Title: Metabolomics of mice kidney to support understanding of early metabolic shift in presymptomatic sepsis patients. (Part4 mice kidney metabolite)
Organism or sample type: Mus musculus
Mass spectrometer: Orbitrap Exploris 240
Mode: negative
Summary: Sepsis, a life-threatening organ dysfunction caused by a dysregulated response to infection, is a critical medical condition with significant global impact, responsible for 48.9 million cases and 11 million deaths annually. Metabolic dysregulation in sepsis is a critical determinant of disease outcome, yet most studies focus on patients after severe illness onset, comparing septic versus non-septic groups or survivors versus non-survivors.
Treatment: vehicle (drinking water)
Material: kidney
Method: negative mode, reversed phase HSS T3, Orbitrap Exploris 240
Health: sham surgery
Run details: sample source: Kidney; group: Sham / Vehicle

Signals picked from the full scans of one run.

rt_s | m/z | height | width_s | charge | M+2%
305 | 415.231 | 1.4e5 | 3 | - | -
305 | 449.967 | 1.1e5 | 3 | - | -
305 | 428.059 | 8.2e4 | 3 | - | -
305 | 504.994 | 6.9e4 | 3 | - | -
305 | 429.912 | 5.9e4 | 5 | - | -
305 | 386.139 | 4.6e5 | 3 | 1 | -
305 | 417.163 | 2.2e5 | 3 | - | -
305 | 403.964 | 6.4e4 | 5 | - | -
305 | 288.120 | 6.3e4 | 3 | - | -
306 | 464.227 | 2.0e5 | 3 | - | -
306 | 340.151 | 1.4e5 | 2 | - | -
307 | 267.099 | 1.6e5 | 3 | - | -
307 | 144.923 | 1.2e5 | 3 | - | -
307 | 173.926 | 9.9e4 | 27 | - | -
307 | 227.905 | 6.4e4 | 10 | - | -
307 | 282.084 | 1.3e5 | 3 | - | -
307 | 465.787 | 7.2e4 | 26 | 1 | -
307 | 329.183 | 6.8e4 | 3 | - | -
307 | 311.974 | 6.0e4 | 3 | - | -
308 | 187.109 | 4.4e5 | 3 | - | -
308 | 432.124 | 3.6e5 | 3 | 1 | -
308 | 354.107 | 2.0e5 | 3 | - | -
308 | 300.041 | 1.4e5 | 2 | - | -
308 | 318.131 | 1.3e5 | 3 | - | -
308 | 381.126 | 1.1e5 | 3 | - | -
308 | 330.167 | 9.8e4 | 3 | - | -
308 | 163.941 | 8.4e4 | 27 | - | -
308 | 329.983 | 7.2e4 | 3 | - | -
308 | 348.995 | 7.1e4 | 3 | - | -
308 | 356.104 | 6.6e4 | 3 | - | -
308 | 317.094 | 6.1e4 | 2 | - | -
309 | 428.215 | 1.3e5 | 3 | - | -
309 | 301.050 | 1.1e5 | 3 | - | -
309 | 290.013 | 1.1e5 | 3 | - | -
309 | 307.856 | 1.0e5 | 26 | - | -
309 | 414.034 | 7.0e4 | 3 | - | -
309 | 303.913 | 6.9e4 | 25 | - | -
309 | 291.021 | 6.6e4 | 3 | - | -
309 | 404.005 | 5.9e4 | 3 | - | -
309 | 278.115 | 2.8e5 | 3 | 1 | -
309 | 483.221 | 1.2e5 | 3 | - | -
309 | 237.088 | 9.8e4 | 3 | - | -
310 | 531.279 | 1.9e5 | 3 | - | -
310 | 294.110 | 1.1e5 | 3 | - | -
310 | 236.930 | 6.4e4 | 27 | - | -
311 | 197.902 | 2.1e5 | 25 | - | -
311 | 360.141 | 9.4e4 | 3 | - | -
311 | 223.902 | 7.8e4 | 25 | - | -
311 | 343.198 | 9.3e4 | 2 | - | -
311 | 182.046 | 9.1e4 | 3 | - | -
311 | 265.851 | 6.3e4 | 25 | - | -
312 | 251.104 | 3.5e5 | 3 | 1 | -
312 | 134.865 | 2.3e5 | 27 | - | -
312 | 517.263 | 1.6e5 | 3 | - | -
312 | 666.359 | 8.5e4 | 3 | - | -
312 | 511.793 | 8.3e4 | 26 | - | -
312 | 485.284 | 7.7e4 | 3 | - | -
312 | 199.899 | 7.4e4 | 25 | - | -
312 | 133.907 | 6.3e4 | 16 | - | -
312 | 182.897 | 6.0e4 | 25 | - | -
313 | 373.173 | 8.8e4 | 3 | - | -
313 | 248.887 | 7.2e4 | 23 | - | -
313 | 338.859 | 6.4e4 | 26 | - | -
313 | 138.907 | 6.2e4 | 25 | - | -
313 | 553.238 | 2.6e5 | 3 | 1 | -
313 | 743.348 | 1.1e5 | 3 | - | -
313 | 153.913 | 6.8e4 | 16 | - | -
313 | 730.349 | 6.2e4 | 3 | - | -
313 | 193.877 | 6.1e4 | 25 | - | -
314 | 229.874 | 2.4e5 | 25 | - | -
314 | 177.957 | 1.6e5 | 27 | - | -
314 | 308.125 | 1.6e5 | 3 | - | -
315 | 332.031 | 4.7e5 | 3 | 1 | -
315 | 311.974 | 4.2e5 | 3 | - | -
315 | 322.002 | 4.1e5 | 3 | - | -
315 | 313.971 | 2.5e5 | 3 | - | -
315 | 323.999 | 1.3e5 | 3 | - | -
315 | 286.026 | 1.0e5 | 3 | - | -
315 | 287.034 | 1.0e5 | 3 | - | -
315 | 486.268 | 7.9e4 | 3 | - | -
315 | 257.914 | 7.9e4 | 25 | - | -
315 | 275.997 | 6.8e4 | 3 | - | -
315 | 289.034 | 6.3e4 | 3 | - | -
315 | 102.949 | 2.9e5 | 16 | - | -
315 | 239.903 | 1.5e5 | 27 | - | -
315 | 558.291 | 1.3e5 | 3 | - | -
315 | 256.955 | 9.3e4 | 26 | - | -
315 | 326.830 | 8.0e4 | 24 | 3 | -
315 | 197.890 | 6.2e4 | 24 | - | -
315 | 845.377 | 5.9e4 | 3 | - | -
316 | 132.868 | 3.0e5 | 27 | - | -
316 | 180.900 | 2.0e5 | 25 | - | -
316 | 336.859 | 1.9e5 | 25 | - | -
316 | 155.874 | 1.9e5 | 26 | - | -
316 | 281.114 | 1.5e5 | 3 | - | -
316 | 362.042 | 1.0e5 | 3 | - | -
316 | 341.984 | 9.4e4 | 2 | - | -
316 | 725.846 | 7.6e4 | 3 | 2 | -
317 | 136.910 | 1.9e5 | 26 | - | -
317 | 238.858 | 8.3e4 | 25 | - | -
